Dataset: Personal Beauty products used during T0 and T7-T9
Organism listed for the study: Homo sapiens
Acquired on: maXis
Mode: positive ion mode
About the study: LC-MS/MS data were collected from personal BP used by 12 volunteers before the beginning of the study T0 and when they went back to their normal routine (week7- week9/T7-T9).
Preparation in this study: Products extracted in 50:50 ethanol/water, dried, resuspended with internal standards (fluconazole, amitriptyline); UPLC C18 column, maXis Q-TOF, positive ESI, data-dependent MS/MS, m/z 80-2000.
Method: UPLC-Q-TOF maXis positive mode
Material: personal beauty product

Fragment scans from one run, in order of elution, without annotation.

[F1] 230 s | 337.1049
• 111.0528	401
• 126.0592	382
• 162.9489	318
• 180.0803	299
• 196.1392	426
• 209.1097	280
• 211.0402	344
• 220.1117	274
• 239.1684	331
• 250.0973	248
• 270.1034	293
• 310.9156	363
• 318.3064	280
• 319.2780	350
• 320.2921	407
• 320.3669	280
• 335.1002	305
• 337.1100	999

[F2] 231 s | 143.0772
• 84.9570	999
• 84.9753	343
• 88.0204	379
• 108.9158	146
• 111.0382	532
• 113.9628	372
• 121.9659	233
• 141.0773	314

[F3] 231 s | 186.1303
• 84.9625	205
• 111.1199	295
• 115.0541	209
• 127.0935	304
• 139.0773	290
• 143.9918	228
• 145.1047	247
• 158.9866	352
• 161.9684	228
• 162.0083	361
• 162.0696	281
• 163.1161	500
• 165.1209	252
• 166.1110	247
• 181.1275	433
• 184.1036	262
• 184.1218	566
• 186.1300	999

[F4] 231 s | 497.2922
• 80.0565	490
• 115.0776	490
• 124.0739	417
• 133.0864	999
• 144.0729	417
• 146.0964	386
• 149.0815	386
• 160.1720	405
• 177.1116	509
• 188.0991	405
• 199.1185	429
• 223.8676	374
• 254.1436	386
• 283.1768	411
• 309.2005	392
• 393.2113	460
• 476.9393	454
• 491.2816	417

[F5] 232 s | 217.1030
• 95.0103	517
• 97.0989	356
• 104.0197	433
• 107.0853	196
• 108.0131	300
• 120.0589	265
• 140.0237	245
• 153.0715	475
• 162.0757	894
• 190.0208	314
• 193.1080	370
• 199.0877	286
• 206.1221	405
• 217.1035	999

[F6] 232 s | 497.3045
• 87.9906	518
• 89.0581	971
• 102.0642	611
• 117.0888	564
• 133.0862	999
• 166.0930	555
• 177.1107	647
• 178.1169	574
• 200.1325	527
• 210.1114	629
• 212.1363	611
• 229.2176	518
• 242.1105	537
• 309.1900	592
• 311.1892	749
• 352.1243	564
• 441.2796	555
• 477.9904	657

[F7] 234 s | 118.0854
• 99.9454	119
• 118.0853	999

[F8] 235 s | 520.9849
• 80.0530	349
• 87.0458	315
• 133.0858	601
• 135.0948	310
• 155.0964	354
• 156.8506	437
• 175.0958	281
• 177.1129	999
• 188.1046	335
• 199.1299	271
• 202.1146	286
• 221.1407	286
• 283.1881	320
• 320.7159	271
• 366.9265	325
• 463.3100	306
• 498.4949	330
• 501.1794	354

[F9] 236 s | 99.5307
• 88.0204	567
• 90.5224	601
• 97.0304	525
• 99.5314	999

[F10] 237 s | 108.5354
• 87.0013	302
• 96.0089	242
• 98.5110	999
• 99.0184	45

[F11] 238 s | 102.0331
• 79.0202	480
• 79.0370	118
• 88.0220	645
• 97.0287	999
• 100.0120	448
• 100.0318	472

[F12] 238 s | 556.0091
• 87.0477	485
• 89.0592	400
• 102.0682	557
• 124.0800	471
• 133.0905	457
• 146.0916	999
• 177.1102	364
• 178.1197	414
• 188.0992	428
• 221.1424	663
• 233.7881	421
• 243.1325	464
• 327.2067	442
• 331.2142	342
• 353.2146	357
• 499.1743	492
• 543.4567	335
• 554.2619	414

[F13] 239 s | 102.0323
• 79.0169	709
• 79.0706	700
• 84.9612	546
• 88.0225	999
• 97.0128	376
• 97.0286	589
• 100.0338	137
• 102.0341	444

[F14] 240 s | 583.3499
• 89.0574	594
• 122.0867	383
• 133.0897	999
• 146.0941	378
• 166.0854	346
• 176.0957	297
• 177.1085	475
• 230.1546	443
• 232.1404	410
• 239.1286	319
• 255.1435	410
• 256.1575	335
• 257.1480	302
• 288.2205	335
• 300.8539	448
• 331.1984	335
• 389.2203	356
• 440.1988	302

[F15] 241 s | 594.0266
• 87.0402	393
• 91.0641	340
• 102.0662	356
• 115.0754	388
• 133.0858	999
• 155.0963	383
• 157.0847	367
• 166.0874	335
• 177.1094	877
• 188.0978	361
• 195.0939	377
• 212.1305	414
• 217.1019	335
• 232.1283	404
• 271.1796	377
• 335.0530	414
• 465.2718	367
• 591.2969	377

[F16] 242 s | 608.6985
• 87.0462	322
• 89.0592	597
• 102.0662	307
• 124.0800	639
• 133.0853	544
• 146.0916	693
• 164.1006	402
• 168.9802	333
• 177.1098	608
• 199.1198	735
• 200.1297	307
• 210.1143	375
• 221.1401	999
• 236.1467	307
• 243.1471	301
• 265.1602	338
• 319.2046	312
• 494.2959	354

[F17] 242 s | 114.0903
• 94.0458	158
• 97.9923	140
• 114.0892	999

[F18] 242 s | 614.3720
• 124.0783	999
• 146.0950	574
• 177.1099	858
• 199.1270	488
• 221.1357	488
• 230.1485	417
• 232.1253	385
• 233.1350	401
• 243.1542	669
• 244.1596	464
• 285.8359	582
• 309.1888	535
• 359.2216	480
• 432.9297	378
• 456.5184	480
• 459.3389	464
• 485.2547	488
• 579.6370	480

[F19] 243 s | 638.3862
• 89.0558	556
• 102.0722	236
• 117.0888	230
• 133.0839	664
• 134.0868	364
• 177.1095	597
• 186.1492	217
• 210.1137	249
• 219.1159	207
• 221.1344	999
• 222.1486	236
• 232.1282	211
• 243.1528	377
• 279.8378	220
• 294.8291	348
• 335.2166	211
• 353.2138	249
• 416.2660	297

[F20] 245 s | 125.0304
• 90.0198	999
• 115.1223	329
• 125.0326	859

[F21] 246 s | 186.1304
• 97.0421	156
• 111.1135	201
• 115.9643	254
• 126.0636	282
• 127.0902	237
• 128.0918	213
• 140.9450	184
• 145.1022	745
• 162.0796	246
• 163.1103	999
• 164.1158	201
• 164.9241	57
• 169.1300	311
• 181.1196	197
• 181.1490	274
• 183.2098	279
• 184.1252	393
• 186.1336	401

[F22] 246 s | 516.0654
• 89.0591	981
• 102.0675	507
• 117.0974	277
• 131.0706	410
• 133.0865	999
• 134.0884	478
• 140.9190	255
• 168.1068	471
• 177.1100	783
• 179.0042	262
• 190.1224	241
• 208.7907	248
• 221.1387	514
• 227.1484	302
• 243.1527	554
• 254.1409	313
• 271.1794	251
• 327.2043	251

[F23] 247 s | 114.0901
• 75.0207	118
• 114.0906	999

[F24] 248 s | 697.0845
• 76.0280	518
• 89.0559	460
• 133.0841	933
• 153.0791	423
• 164.1031	445
• 168.1078	583
• 176.1035	576
• 177.1137	919
• 178.1169	467
• 188.8715	445
• 221.1390	496
• 243.1479	547
• 284.1712	496
• 353.2116	999
• 444.4508	525
• 689.4036	547
• 693.8005	438
• 694.0822	510

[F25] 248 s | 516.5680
• 89.0605	464
• 125.0368	701
• 133.0851	692
• 149.9444	596
• 164.1057	526
• 177.1105	999
• 181.0153	561
• 210.1200	508
• 213.1422	683
• 221.1453	412
• 235.8076	614
• 273.8509	614
• 329.2054	473
• 333.0364	421
• 376.0109	543
• 393.2034	412
• 438.0449	438
• 458.0657	500

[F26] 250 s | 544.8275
• 80.0527	200
• 89.0586	328
• 102.0671	200
• 131.0708	236
• 133.0855	999
• 134.0893	194
• 144.0826	227
• 155.1055	227
• 168.1106	245
• 177.1110	453
• 199.1231	215
• 221.1329	197
• 227.1455	206
• 243.1500	188
• 252.1482	188
• 313.1989	373
• 399.2380	191
• 436.2575	215

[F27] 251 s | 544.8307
• 124.0782	402
• 133.0896	999
• 155.1051	430
• 168.1026	548
• 177.1099	395
• 221.1501	312
• 250.9122	375
• 255.0989	340
• 257.1351	305
• 265.1665	326
• 287.0437	354
• 295.1978	333
• 337.7255	652
• 347.2690	458
• 359.1950	305
• 498.4767	381
• 505.7378	312
• 508.0070	395

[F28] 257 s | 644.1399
• 89.0590	765
• 113.0583	557
• 124.1115	442
• 133.0852	999
• 146.0916	744
• 155.0978	385
• 168.1258	390
• 177.1132	884
• 199.1254	759
• 221.1362	671
• 243.1479	656
• 244.1564	406
• 271.1697	401
• 276.8429	427
• 309.1961	494
• 315.1910	395
• 330.2054	458
• 340.2108	401

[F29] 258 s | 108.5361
• 87.0050	430
• 89.5039	338
• 98.5120	999
• 98.9432	265
• 106.5204	285

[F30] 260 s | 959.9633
• 133.0829	328
• 175.1526	500
• 177.1160	492
• 199.1215	357
• 317.8529	335
• 555.6483	357
• 562.7140	435
• 609.8785	414
• 706.0556	557
• 709.1122	335
• 714.6923	514
• 772.8345	328
• 822.0120	364
• 836.7429	442
• 839.9088	321
• 874.3337	314
• 885.3845	549
• 959.9750	999

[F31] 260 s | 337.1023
• 82.9461	325
• 115.9751	248
• 125.1347	108
• 145.0626	465
• 205.0419	223
• 215.9553	337
• 223.8796	299
• 257.1321	388
• 277.1376	312
• 291.1237	426
• 295.1947	312
• 296.1964	305
• 313.2549	363
• 314.8509	223
• 319.0946	153
• 319.2829	363
• 337.1049	999

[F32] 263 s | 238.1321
• 110.0995	291
• 121.0454	370
• 127.1100	307
• 128.1155	697
• 131.0107	354
• 132.0070	270
• 149.0116	364
• 150.0174	270
• 167.0240	270
• 175.0794	385
• 201.1518	453
• 202.1500	525
• 202.1738	338
• 203.1615	343
• 207.0993	364
• 210.0739	323
• 219.1542	317
• 238.1294	999

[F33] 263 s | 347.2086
• 109.1150	138
• 127.1101	114
• 131.0015	148
• 150.0077	126
• 175.0814	148
• 182.9462	112
• 183.0699	118
• 184.0881	142
• 201.1152	196
• 219.1247	120
• 223.0449	124
• 237.0999	116
• 238.1319	999
• 261.1385	136
• 275.1176	414
• 293.1228	262
• 293.1826	118
• 294.6754	134

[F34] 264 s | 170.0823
• 109.1005	177
• 111.1219	259
• 127.1091	999
• 128.1120	182
• 131.0002	672
• 145.0194	268
• 147.0663	340
• 148.0395	268
• 149.0140	486
• 154.9862	263
• 167.0187	259
• 167.0352	209

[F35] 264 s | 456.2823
• 102.0621	80
• 111.0674	91
• 133.0818	134
• 146.0943	89
• 151.0956	98
• 155.0927	154
• 219.0894	92
• 227.1005	75
• 235.0237	94
• 238.1316	234
• 241.1405	999
• 254.0490	73
• 347.2038	144
• 347.2542	87
• 347.7100	71
• 348.2292	80
• 395.1807	92
• 450.9960	92

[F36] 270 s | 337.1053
• 113.1302	275
• 140.0708	461
• 151.0224	282
• 241.1032	230
• 265.9668	487
• 273.1638	301
• 293.1623	256
• 295.1706	250
• 301.0469	371
• 309.1306	230
• 313.1703	256
• 313.8884	333
• 321.3107	128
• 332.1445	346
• 335.0130	282
• 337.1044	999

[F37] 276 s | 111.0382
• 79.0193	439
• 86.9994	999
• 96.0148	520
• 96.9599	351
• 97.0324	459
• 98.0199	479
• 99.0134	716
• 108.0172	398
• 108.9366	216
• 108.9552	189

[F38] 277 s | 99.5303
• 90.5262	407
• 97.0265	999

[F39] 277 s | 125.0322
• 81.0129	666
• 106.0040	464
• 106.9517	535
• 125.0343	999

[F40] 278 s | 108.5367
• 87.0034	465
• 90.9485	180
• 97.5147	410
• 98.5120	999
• 98.5679	124

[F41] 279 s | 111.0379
• 75.0294	474
• 77.9995	546
• 88.0234	625
• 97.0275	503
• 99.0085	999

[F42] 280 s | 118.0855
• 76.3768	215
• 118.0852	999

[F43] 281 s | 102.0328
• 79.0166	370
• 84.9607	114
• 84.9808	168
• 87.9813	65
• 88.0214	999
• 97.0273	324

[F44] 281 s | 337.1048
• 84.9570	888
• 109.0965	777
• 158.0006	634
• 189.9715	999
• 210.9625	603
• 222.1843	856
• 234.9325	460
• 243.1387	317
• 244.0820	650
• 257.0843	825
• 261.0456	634
• 264.1447	730
• 275.9606	587
• 280.2173	730
• 288.1329	444
• 289.1597	603
• 292.1388	714
• 335.1988	841

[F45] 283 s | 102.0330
• 79.0183	539
• 84.9629	723
• 88.0216	804
• 100.0358	999

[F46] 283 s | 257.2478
• 80.9467	298
• 85.1000	570
• 109.0964	605
• 125.0924	342
• 178.9618	298
• 181.1519	543
• 189.1258	438
• 197.1542	438
• 202.8954	228
• 204.0581	359
• 229.0883	166
• 234.1287	473
• 239.1471	999
• 240.0826	543
• 257.2441	500

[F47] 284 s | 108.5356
• 81.0665	626
• 87.0032	775
• 90.9447	910
• 96.0128	895
• 98.0109	999

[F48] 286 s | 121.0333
• 88.0229	999
• 92.0152	86
• 92.0438	270
• 95.0375	92
• 97.0265	398
• 102.0120	515
• 102.0361	447
• 104.0055	294
• 109.0300	392
• 118.0395	570

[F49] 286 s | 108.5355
• 77.9995	284
• 87.1312	259
• 92.3416	226
• 97.5148	176
• 98.5096	999
• 98.5639	32
• 100.9966	65

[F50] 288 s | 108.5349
• 77.9959	187
• 87.0042	312
• 97.5127	293
• 98.1675	62
• 98.5113	999
• 100.2626	54
• 101.0025	54

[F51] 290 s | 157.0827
• 101.9518	277
• 124.9990	152
• 139.9603	161
• 142.0755	281
• 147.0495	321
• 157.0842	999

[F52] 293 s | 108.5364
• 87.0087	305
• 98.0160	257
• 98.5110	999
• 100.5176	288
• 107.0236	266

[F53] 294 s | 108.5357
• 84.3972	136
• 86.0029	296
• 87.0062	244
• 98.5105	999
• 100.0120	94

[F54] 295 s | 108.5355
• 87.0024	497
• 97.5167	432
• 98.5107	999
• 99.9882	62

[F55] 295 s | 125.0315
• 102.0301	452
• 106.9497	999
• 107.9264	618

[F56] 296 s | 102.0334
• 79.0175	999
• 79.0954	195
• 87.9683	172
• 88.0239	460
• 97.0282	601

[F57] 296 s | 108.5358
• 77.9959	608
• 86.9030	999
• 87.0013	782
• 100.0318	898

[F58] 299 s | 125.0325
• 106.9415	328
• 125.0302	999

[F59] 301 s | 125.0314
• 90.0200	415
• 105.0320	371
• 123.0023	478
• 125.0312	999

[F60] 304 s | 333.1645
• 105.0299	293
• 107.9636	337
• 149.0592	999
• 203.0285	194
• 211.0029	112
• 222.0539	325
• 227.0767	331
• 275.1521	269
• 279.0704	250
• 292.2068	293
• 315.8817	325
• 316.2104	100
• 317.7004	281
• 331.1780	275
• 331.2057	368
• 331.2540	293
• 333.1642	250

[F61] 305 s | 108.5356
• 87.0055	963
• 96.0078	761
• 98.0112	880
• 98.8602	999

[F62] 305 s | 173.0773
• 109.1068	578
• 128.0333	641
• 130.9698	367
• 135.9279	504
• 150.0102	247
• 156.0996	660
• 173.0767	999

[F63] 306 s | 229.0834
• 84.9606	281
• 101.0583	302
• 129.0499	270
• 145.1320	319
• 154.1608	86
• 169.1198	308
• 185.0822	49
• 188.9809	194
• 201.9761	130
• 205.0048	108
• 211.1328	330
• 218.0844	297
• 229.0830	999

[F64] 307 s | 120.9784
• 79.0193	762
• 84.9588	699
• 88.0215	924
• 97.0226	212
• 97.9923	849
• 101.0325	187
• 104.0075	512
• 106.0305	687
• 106.0510	187
• 109.0300	400
• 111.0403	999
• 120.9799	524

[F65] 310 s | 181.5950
• 80.9448	508
• 97.9943	591
• 108.0854	549
• 122.8721	425
• 123.1146	475
• 135.0116	383
• 139.0374	316
• 139.9743	549
• 141.9565	383
• 156.1380	466
• 159.9689	999
• 165.0902	483
• 169.1042	300
• 177.9817	125

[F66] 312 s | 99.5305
• 88.0204	999
• 97.0245	905
• 98.0160	323

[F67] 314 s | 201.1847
• 128.9483	535
• 133.9765	526
• 151.0053	330
• 158.9591	241
• 160.9908	312
• 170.0985	473
• 177.9340	303
• 178.9804	482
• 201.1818	999

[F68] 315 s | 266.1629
• 85.0981	202
• 110.0891	123
• 112.0229	187
• 112.9929	116
• 126.0324	145
• 130.9991	104
• 149.0135	153
• 155.1398	148
• 156.1418	123
• 189.0546	155
• 190.0345	109
• 198.1155	197
• 208.0475	136
• 230.1812	192
• 231.1782	131
• 247.1102	160
• 248.1911	153
• 266.1634	999

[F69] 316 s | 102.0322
• 84.9625	455
• 85.0212	328
• 88.0243	999
• 91.0224	403
• 97.0285	552

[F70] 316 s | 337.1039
• 132.9934	404
• 134.0870	333
• 151.0909	321
• 181.8054	303
• 193.1164	303
• 231.2176	285
• 234.9295	244
• 239.2332	268
• 256.8931	380
• 261.0521	416
• 275.1522	309
• 290.8321	214
• 296.1656	232
• 299.1736	416
• 313.1987	256
• 319.0236	369
• 321.9598	399
• 337.1031	999

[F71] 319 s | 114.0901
• 91.9980	298
• 92.0209	289
• 114.0911	999

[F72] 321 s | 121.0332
• 88.0260	999
• 97.0363	408
• 102.9660	802
• 102.9802	872
• 111.0362	746

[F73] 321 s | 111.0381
• 87.0004	419
• 88.0261	558
• 97.0292	999
• 97.1167	184
• 98.0082	338
• 99.0155	588
• 99.9325	110
• 103.8758	162
• 111.0404	521

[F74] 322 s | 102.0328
• 79.0170	954
• 79.1096	77
• 84.9570	275
• 85.0267	365
• 88.0230	999
• 97.0259	826
